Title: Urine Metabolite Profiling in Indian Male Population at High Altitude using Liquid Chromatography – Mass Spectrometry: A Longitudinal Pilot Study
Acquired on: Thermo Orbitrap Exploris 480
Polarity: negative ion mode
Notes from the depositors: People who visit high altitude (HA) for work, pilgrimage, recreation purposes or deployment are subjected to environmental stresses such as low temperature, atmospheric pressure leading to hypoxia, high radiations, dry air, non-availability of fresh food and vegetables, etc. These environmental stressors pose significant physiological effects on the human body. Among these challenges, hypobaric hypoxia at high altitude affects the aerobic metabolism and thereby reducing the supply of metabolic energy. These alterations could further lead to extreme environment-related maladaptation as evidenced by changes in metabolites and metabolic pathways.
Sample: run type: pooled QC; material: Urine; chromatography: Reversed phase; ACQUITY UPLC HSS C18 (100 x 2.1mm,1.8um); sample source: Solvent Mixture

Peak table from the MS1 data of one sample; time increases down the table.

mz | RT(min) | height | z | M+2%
399.1282 | 5.37 | 1.4e7 | 1 | -
179.0343 | 5.37 | 8.5e6 | - | -
403.1958 | 5.37 | 5.4e6 | 1 | -
119.0347 | 5.37 | 5.1e6 | - | -
130.0870 | 5.37 | 3.1e6 | - | -
319.1388 | 5.37 | 2.4e6 | - | -
242.1025 | 5.37 | 2.2e6 | - | -
225.0761 | 5.37 | 2.1e6 | - | -
612.1368 | 5.37 | 2.0e6 | - | -
145.0502 | 5.37 | 1.8e6 | - | -
180.0660 | 5.39 | 1.1e7 | - | -
345.1541 | 5.39 | 6.0e6 | 1 | -
339.0708 | 5.39 | 5.5e6 | - | -
333.1181 | 5.39 | 4.5e6 | 1 | -
261.1334 | 5.39 | 4.3e6 | - | -
322.0955 | 5.39 | 2.9e6 | - | -
568.1110 | 5.39 | 2.5e6 | - | -
319.0118 | 5.39 | 2.5e6 | - | -
399.1870 | 5.39 | 2.0e6 | - | -
645.3220 | 5.39 | 1.9e6 | - | -
454.1273 | 5.40 | 1.1e7 | 1 | -
517.1478 | 5.40 | 1.1e7 | 1 | -
505.2280 | 5.40 | 7.7e6 | 1 | -
597.2284 | 5.40 | 7.5e6 | 1 | -
301.1282 | 5.40 | 7.0e6 | 1 | -
587.2802 | 5.40 | 4.0e6 | - | -
382.0765 | 5.40 | 3.2e6 | - | -
554.0954 | 5.40 | 2.6e6 | - | -
305.0325 | 5.40 | 2.3e6 | - | -
303.1438 | 5.42 | 1.1e7 | 1 | -
239.9964 | 5.42 | 7.7e6 | - | -
112.9854 | 5.42 | 6.7e6 | - | -
405.1750 | 5.42 | 6.5e6 | 1 | -
242.1156 | 5.42 | 3.7e6 | - | -
223.1079 | 5.42 | 3.2e6 | - | -
256.9753 | 5.42 | 3.2e6 | - | -
403.9563 | 5.42 | 3.0e6 | - | -
401.9594 | 5.42 | 3.0e6 | - | -
127.0510 | 5.42 | 2.9e6 | - | -
455.1542 | 5.42 | 2.9e6 | - | -
